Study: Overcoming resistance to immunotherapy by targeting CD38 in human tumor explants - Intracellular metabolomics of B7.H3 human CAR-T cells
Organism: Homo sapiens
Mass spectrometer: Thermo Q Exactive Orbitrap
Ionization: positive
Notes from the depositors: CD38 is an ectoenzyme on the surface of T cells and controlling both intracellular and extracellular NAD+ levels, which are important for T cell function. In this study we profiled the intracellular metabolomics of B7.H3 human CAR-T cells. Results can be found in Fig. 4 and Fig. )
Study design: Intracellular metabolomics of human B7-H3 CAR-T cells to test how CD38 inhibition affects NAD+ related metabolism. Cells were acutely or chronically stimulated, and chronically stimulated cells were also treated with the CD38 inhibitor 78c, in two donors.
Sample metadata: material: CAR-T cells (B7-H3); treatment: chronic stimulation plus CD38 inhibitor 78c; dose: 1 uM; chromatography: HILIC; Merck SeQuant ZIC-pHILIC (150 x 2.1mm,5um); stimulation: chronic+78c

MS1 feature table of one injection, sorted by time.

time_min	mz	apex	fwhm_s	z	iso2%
2.31	132.102	1.3e6	37	-	-
2.31	233.104	8.6e5	18	-	-
2.31	194.085	8.5e5	25	-	-
2.31	133.076	6.5e5	22	-	-
2.31	308.088	3.0e5	32	-	-
2.31	186.113	2.6e5	12	-	-
2.33	184.061	1.9e6	13	-	-
2.33	200.056	7.3e5	13	-	-
2.33	179.082	4.4e5	41	-	-
2.33	293.038	2.9e5	19	-	-
2.35	168.069	2.6e5	19	-	-
2.37	199.072	1.3e6	20	-	-
2.37	217.105	9.1e5	14	-	-
2.37	283.030	8.5e5	23	-	-
2.37	212.150	6.7e5	16	-	-
2.37	139.123	6.0e5	16	-	-
2.37	211.046	4.3e5	23	-	-
2.37	252.134	3.2e5	30	-	-
2.37	174.113	3.0e5	36	-	-
2.37	226.108	2.7e5	13	-	-
2.39	156.066	1.9e6	12	-	-
2.39	139.087	1.1e6	51	-	-
2.39	167.076	5.1e5	12	-	-
2.41	193.098	3.1e5	20	-	-
2.41	183.088	3.1e5	8	-	-
2.41	124.051	2.6e5	13	-	-
2.43	342.093	1.6e6	32	1	-
2.43	138.079	1.4e6	13	-	-
2.43	178.061	8.4e5	12	-	-
2.43	154.050	5.7e5	19	-	-
2.43	171.065	4.5e5	9	-	-
2.43	240.093	2.7e5	14	-	-
2.44	238.119	2.5e6	16	1	-
2.44	121.076	8.9e5	25	-	-
2.44	169.134	8.5e5	16	-	-
2.44	173.129	3.4e5	19	-	-
2.44	117.102	3.3e5	43	-	-
2.44	191.082	3.0e5	27	-	-
2.46	241.082	1.6e6	25	1	-
2.46	177.066	7.3e5	28	-	-
2.46	144.066	7.0e5	15	-	-
2.46	255.061	6.0e5	27	-	-
2.46	201.076	5.7e5	12	-	-
2.46	155.045	5.7e5	16	-	-
2.46	136.064	5.3e5	13	-	-
2.46	271.056	4.0e5	22	-	-
2.46	120.068	3.1e5	17	-	-
2.46	272.151	2.8e5	23	-	-
2.48	428.130	3.7e5	21	-	-
2.48	190.061	2.7e5	7	-	-
2.50	203.103	2.1e6	20	-	-
2.50	220.082	6.6e5	13	-	-
2.50	124.076	5.9e5	14	-	-
2.50	85.040	5.4e5	15	-	-
2.50	160.076	4.7e5	13	-	-
2.52	267.098	1.7e6	19	1	-
2.52	198.053	1.7e6	10	-	-
2.52	222.053	1.6e6	10	-	-
2.52	165.066	1.1e6	34	-	-
2.52	236.103	7.8e5	41	-	-
2.52	332.331	5.4e5	42	-	-
2.52	285.108	5.1e5	24	-	-
2.52	265.112	3.0e5	24	-	-
2.54	222.040	1.0e6	17	-	-
2.54	205.109	9.0e5	6	-	-
2.54	217.120	8.6e5	8	-	-
2.54	245.114	6.0e5	17	-	-
2.54	241.119	5.6e5	38	-	-
2.54	317.075	4.7e5	16	-	-
2.54	200.092	3.8e5	16	-	-
2.54	219.124	3.8e5	46	-	-
2.54	203.055	3.6e5	13	-	-
2.54	203.082	3.0e5	21	-	-
2.54	123.092	2.8e5	21	-	-
2.54	287.088	2.7e5	31	-	-
2.54	198.088	2.6e5	14	-	-
2.54	243.106	2.6e5	19	-	-
2.56	179.093	1.5e6	6	-	-
2.56	193.109	1.2e6	5	-	-
2.56	175.098	1.1e6	6	-	-
2.56	156.077	1.0e6	7	-	-
2.56	155.093	9.9e5	5	-	-
2.56	167.093	9.7e5	5	-	-
2.56	181.109	9.2e5	5	-	-
2.56	123.067	9.0e5	6	-	-
2.56	220.119	8.7e5	8	-	-
2.56	191.093	8.3e5	6	-	-
2.56	170.093	8.3e5	5	-	-
2.56	164.093	8.3e5	7	-	-
2.56	117.066	8.2e5	5	-	-
2.56	202.109	8.0e5	7	-	-
2.56	165.077	7.9e5	6	-	-
2.56	114.066	7.8e5	8	-	-
2.56	206.104	7.7e5	6	-	-
2.56	168.113	7.5e5	7	-	-
2.56	197.103	6.8e5	7	-	-
2.56	218.103	6.7e5	13	-	-
2.56	194.104	6.7e5	8	-	-
2.56	169.109	6.6e5	12	-	-
2.56	115.087	6.6e5	8	-	-
2.56	232.119	6.5e5	7	-	-
2.56	153.077	6.4e5	6	-	-
2.56	142.098	6.4e5	6	-	-
2.56	109.076	6.2e5	22	-	-
2.56	209.104	6.1e5	10	-	-
2.56	189.114	6.0e5	27	-	-
2.56	141.077	5.8e5	17	-	-
2.56	168.078	5.1e5	15	-	-
2.56	150.066	4.4e5	17	-	-
2.56	142.061	4.2e5	15	-	-
2.56	138.092	4.2e5	19	-	-
2.56	223.119	3.9e5	14	-	-
2.56	211.119	3.8e5	8	-	-
2.56	158.093	3.8e5	7	-	-
2.56	236.114	3.7e5	10	-	-
2.56	129.102	3.6e5	15	-	-
2.56	157.072	3.5e5	21	-	-
2.56	135.067	3.5e5	45	-	-
2.56	251.114	2.7e5	23	-	-
2.58	277.082	4.5e5	26	-	-
2.58	116.082	4.2e5	40	-	-
2.58	175.087	3.5e5	13	-	-
2.58	158.081	2.9e5	38	-	-
2.60	119.082	1.5e6	7	-	-
2.60	153.066	1.5e6	21	-	-
2.60	299.088	3.8e5	42	-	-
2.62	111.092	1.9e6	8	-	-
2.62	182.082	1.4e6	14	-	-
2.62	153.114	9.1e5	8	-	-
2.62	295.093	6.0e5	26	-	-
2.62	128.118	5.4e5	8	-	-
2.62	183.113	5.0e5	28	-	-
2.62	172.072	4.7e5	10	-	-
2.62	173.137	4.5e5	34	-	-
2.62	257.063	3.4e5	15	-	-
2.62	127.039	2.7e5	8	-	-
2.64	268.129	1.4e6	46	-	-
2.64	229.071	8.0e5	13	-	-
2.64	271.043	5.4e5	12	-	-
2.64	230.066	5.1e5	12	-	-
2.64	113.035	4.9e5	14	-	-
2.64	260.077	3.1e5	30	-	-
2.64	110.060	3.1e5	29	-	-
2.64	258.109	3.1e5	16	-	-
2.66	228.048	1.8e6	16	1	-
2.66	127.050	1.8e6	13	-	-
2.66	130.086	6.9e5	20	-	-
2.66	116.017	4.7e5	9	-	-
2.66	194.081	3.7e5	28	-	-
2.68	110.024	2.4e6	19	1	-
2.68	194.093	1.4e6	22	-	-
2.68	432.115	5.7e5	29	-	-
2.68	189.059	5.6e5	22	-	-
2.68	245.077	3.8e5	12	-	-
2.68	112.076	3.7e5	41	-	-
2.68	74.079	2.6e5	14	-	-
2.70	89.060	9.6e5	15	-	-
2.70	139.050	7.3e5	41	-	-
2.70	133.086	4.5e5	15	-	-
2.70	280.093	3.3e5	45	-	-
2.70	223.093	2.9e5	15	-	-
2.72	157.170	7.5e5	43	-	-
2.74	105.045	3.6e5	16	-	-
2.74	295.140	3.4e5	93	-	-
2.74	125.060	3.2e5	13	-	-
2.75	214.071	1.7e6	62	-	-
2.75	206.139	1.3e6	16	-	-
2.75	146.045	1.0e6	9	-	-
2.75	228.098	9.9e5	20	-	-
2.75	184.085	7.7e5	17	-	-
2.75	182.045	6.8e5	22	-	-
2.75	228.087	6.8e5	27	-	-
2.75	256.082	6.4e5	16	-	-
2.75	198.076	6.0e5	30	-	-
2.75	205.098	3.5e5	17	-	-
2.77	297.108	1.9e6	35	-	-
2.77	166.089	1.2e6	20	-	-
2.77	304.300	4.7e5	33	-	-
2.77	287.124	4.3e5	23	-	-
2.77	327.066	3.1e5	12	-	-
2.79	187.060	5.5e5	19	-	-
2.79	298.097	3.3e5	14	-	-
2.81	199.108	6.8e5	23	-	-
2.81	283.093	5.8e5	26	-	-
2.81	250.092	3.8e5	20	-	-
2.81	292.029	3.4e5	14	-	-
2.81	210.076	3.2e5	14	-	-
2.83	131.082	5.3e5	20	-	-
2.83	320.124	3.9e5	50	-	-
2.83	84.056	2.7e5	41	-	-
2.85	206.066	2.4e6	14	1	-
2.85	168.105	7.6e5	41	-	-
2.85	242.223	6.9e5	49	-	-
2.85	189.091	5.9e5	10	-	-
2.85	102.092	5.7e5	77	-	-
2.85	254.064	4.5e5	10	-	-
2.85	351.167	3.7e5	49	-	-
2.85	282.109	3.3e5	43	-	-
2.85	166.121	2.9e5	13	-	-
2.85	298.112	2.9e5	35	-	-
2.85	176.056	2.8e5	9	-	-
2.87	126.103	2.4e6	5	-	-
2.87	87.092	2.0e6	6	-	-
2.87	128.118	1.9e6	9	-	-
2.87	100.076	1.6e6	23	-	-
2.87	225.087	1.6e6	22	-	-
2.87	153.114	1.3e6	5	-	-
2.87	266.114	1.2e6	33	-	-
2.87	166.040	5.7e5	17	-	-
2.87	99.092	5.5e5	15	-	-
2.87	307.093	5.3e5	20	-	-
2.87	144.077	4.5e5	15	-	-
2.87	166.062	3.0e5	22	-	-
2.89	196.061	9.3e5	29	-	-
2.89	108.045	4.8e5	29	-	-
2.89	273.108	4.8e5	31	-	-
2.89	217.120	4.6e5	19	-	-
2.89	143.045	4.4e5	15	-	-
2.89	125.035	4.1e5	20	-	-
2.89	281.113	2.7e5	33	-	-
2.91	162.103	2.3e6	19	1	-
2.91	202.180	2.2e6	22	1	-
2.91	242.284	2.2e6	31	1	-
2.91	107.061	1.3e6	31	-	-
2.91	280.102	1.3e6	23	-	-
2.91	142.050	8.1e5	15	-	-
2.91	262.092	7.0e5	27	-	-
2.91	128.144	4.6e5	154	-	-
2.91	131.061	3.6e5	38	-	-
2.91	170.081	3.3e5	28	-	-
2.91	123.079	2.8e5	41	-	-
2.91	122.060	2.6e5	45	-	-
2.93	217.108	3.2e5	23	-	-
2.93	271.130	2.6e5	35	-	-
2.95	227.067	2.1e6	21	1	-
2.95	127.055	1.1e6	9	-	-
2.95	217.071	3.6e5	13	-	-
2.97	166.104	1.4e6	42	-	-
2.97	208.072	7.7e5	14	-	-
2.97	118.050	7.6e5	9	-	-
2.97	166.154	5.6e5	24	-	-
2.97	227.055	3.9e5	15	-	-
2.97	134.086	3.5e5	14	-	-
2.97	269.046	3.4e5	10	-	-
2.97	84.045	3.3e5	17	-	-
2.97	206.029	3.2e5	10	-	-
2.97	166.074	3.1e5	42	-	-
2.97	197.045	2.9e5	10	-	-
2.99	120.066	2.5e6	5	-	-
2.99	164.082	2.1e6	49	-	-
2.99	252.108	5.4e5	19	-	-
2.99	271.093	4.9e5	37	-	-
2.99	276.072	3.6e5	13	-	-
2.99	243.114	3.5e5	9	-	-
2.99	84.064	2.7e5	53	-	-
3.01	244.095	5.8e5	12	-	-
3.01	135.078	2.7e5	13	-	-
3.03	215.067	5.8e5	19	-	-
3.03	187.080	4.6e5	31	-	-
3.05	116.071	1.7e6	17	-	-
3.05	231.098	1.5e6	12	-	-
3.05	169.061	1.1e6	14	-	-
3.05	290.069	8.0e5	22	-	-
3.05	244.118	6.6e5	17	-	-
3.05	242.066	6.2e5	21	-	-
3.05	335.109	3.2e5	36	-	-
3.05	159.077	2.8e5	16	-	-
3.05	265.111	2.6e5	17	-	-
3.05	327.119	2.6e5	19	-	-
3.07	289.103	9.6e5	26	-	-
3.07	267.145	5.8e5	28	-	-
3.07	114.055	5.2e5	16	-	-
3.07	286.091	3.3e5	26	-	-
3.07	235.081	3.3e5	16	-	-
3.07	262.119	3.3e5	22	-	-
3.07	455.160	2.8e5	17	-	-
3.07	187.144	2.6e5	91	-	-
3.08	128.082	1.1e6	6	-	-
3.08	228.269	1.0e6	33	1	-
3.08	155.093	9.0e5	5	-	-
3.08	165.077	8.4e5	5	-	-
3.08	180.077	7.2e5	15	-	-
3.08	220.120	6.9e5	5	-	-
3.08	194.104	6.4e5	6	-	-
3.08	113.090	4.7e5	42	-	-
3.08	216.124	4.2e5	7	-	-
3.08	192.113	3.5e5	34	-	-
3.08	123.092	2.7e5	22	-	-
3.10	235.119	4.8e5	36	-	-
3.10	120.102	2.6e5	37	-	-
3.12	222.088	6.1e5	17	-	-
3.12	294.077	4.2e5	16	-	-
3.14	166.109	3.6e5	30	-	-
3.16	211.072	2.0e6	17	1	-
3.16	218.083	1.1e6	14	-	-
3.16	248.113	8.3e5	23	-	-
3.16	268.093	7.9e5	22	-	-
3.16	230.103	7.1e5	23	-	-
3.16	166.041	3.9e5	33	-	-
3.16	97.040	3.3e5	12	-	-
3.18	264.108	2.0e6	26	-	-
3.18	355.064	1.7e6	16	-	-
3.18	160.061	1.4e6	20	-	-
3.18	296.061	1.0e6	14	-	-
3.18	253.082	7.5e5	15	-	-
3.18	180.087	6.9e5	20	-	-
3.18	155.093	6.0e5	5	-	-
3.20	168.066	2.0e6	14	1	-
3.20	174.076	1.6e6	15	-	-
3.20	245.113	1.6e6	19	1	-
3.20	246.097	1.4e6	21	1	-
3.20	234.097	1.4e6	26	-	-
3.20	212.103	1.1e6	42	-	-
3.20	132.066	6.5e5	16	-	-
3.20	233.092	4.4e5	16	-	-
3.20	119.061	3.7e5	28	-	-
3.20	140.118	2.7e5	36	-	-
3.22	150.055	8.8e5	13	-	-
3.22	156.029	7.4e5	13	-	-
3.22	218.066	6.3e5	13	-	-
3.24	235.069	3.8e5	23	-	-
3.24	356.067	3.5e5	17	-	-
3.24	188.128	3.3e5	27	-	-
3.24	137.091	3.1e5	28	-	-
3.26	313.103	8.3e5	19	-	-
3.26	269.046	3.1e5	20	-	-
3.28	156.066	2.2e6	37	1	-
3.28	171.149	7.5e5	24	-	-
3.28	160.087	3.2e5	20	-	-
3.28	208.128	2.7e5	20	-	-
3.30	339.130	8.8e5	31	-	-
3.30	224.103	6.6e5	43	-	-
3.30	284.124	4.1e5	91	-	-
3.32	172.061	2.3e6	13	1	-
3.32	248.077	7.0e5	17	-	-
3.32	230.066	5.4e5	17	-	-
3.32	130.050	4.3e5	23	-	-
3.32	173.056	3.7e5	10	-	-
3.32	259.093	2.9e5	43	-	-
3.32	154.087	2.7e5	52	-	-
3.34	138.055	9.1e5	31	-	-
3.34	257.113	8.5e5	30	-	-
3.34	198.076	6.1e5	19	-	-
3.34	329.098	5.3e5	57	-	-
3.34	256.130	5.3e5	23	-	-
3.34	144.102	5.1e5	34	-	-
3.34	158.081	3.1e5	49	-	-
3.34	210.124	2.6e5	27	-	-
3.36	196.108	1.7e6	26	-	-
3.36	289.123	9.2e5	18	-	-
3.36	244.155	7.6e5	22	-	-
3.36	185.056	6.5e5	21	-	-
3.36	214.083	5.0e5	9	-	-
3.36	233.104	3.9e5	22	-	-
3.36	285.146	3.6e5	11	-	-
3.36	243.135	3.2e5	8	-	-
3.36	210.135	2.9e5	16	-	-
3.36	325.103	2.8e5	38	-	-
3.38	212.056	4.2e5	19	-	-
3.40	166.092	1.3e6	17	-	-
3.40	211.119	4.5e5	8	-	-
3.40	273.146	4.1e5	8	-	-
3.40	217.071	4.0e5	33	-	-
3.40	303.071	2.8e5	16	-	-
3.41	301.103	2.0e6	37	1	-
3.41	187.108	1.7e6	15	1	-
3.41	214.119	4.0e5	24	-	-
3.41	336.119	2.7e5	23	-	-
3.43	205.082	2.1e6	34	-	-
3.43	239.066	1.9e6	22	-	-
3.43	326.126	1.9e6	11	-	-
3.43	272.061	1.6e6	13	-	-
3.43	194.093	1.6e6	33	-	-
3.43	430.099	7.6e5	8	-	-
3.43	255.098	5.8e5	22	-	-
3.43	325.129	5.2e5	9	-	-
3.43	260.077	5.0e5	21	-	-
3.43	474.190	4.5e5	8	-	-
3.43	255.034	4.2e5	13	-	-
3.43	271.064	3.5e5	12	-	-
3.43	429.103	2.9e5	7	-	-
3.43	201.205	2.7e5	62	-	-
3.45	207.124	2.2e6	34	-	-
3.45	155.093	1.3e6	5	-	-
3.45	117.066	1.2e6	6	-	-
3.45	169.109	1.2e6	5	-	-
3.45	145.097	1.0e6	5	-	-
3.45	194.104	9.1e5	9	-	-
3.45	206.104	8.7e5	5	-	-
3.45	197.104	8.6e5	9	-	-
3.45	209.104	8.3e5	5	-	-
3.45	217.120	7.8e5	6	-	-
3.45	236.114	5.5e5	8	-	-
3.45	144.077	5.2e5	13	-	-
3.45	222.135	4.5e5	7	-	-
3.45	113.082	3.2e5	40	-	-
3.45	74.080	2.9e5	6	-	-
3.49	343.131	6.9e5	12	-	-
3.49	277.016	6.1e5	12	-	-
3.49	254.064	4.5e5	16	-	-
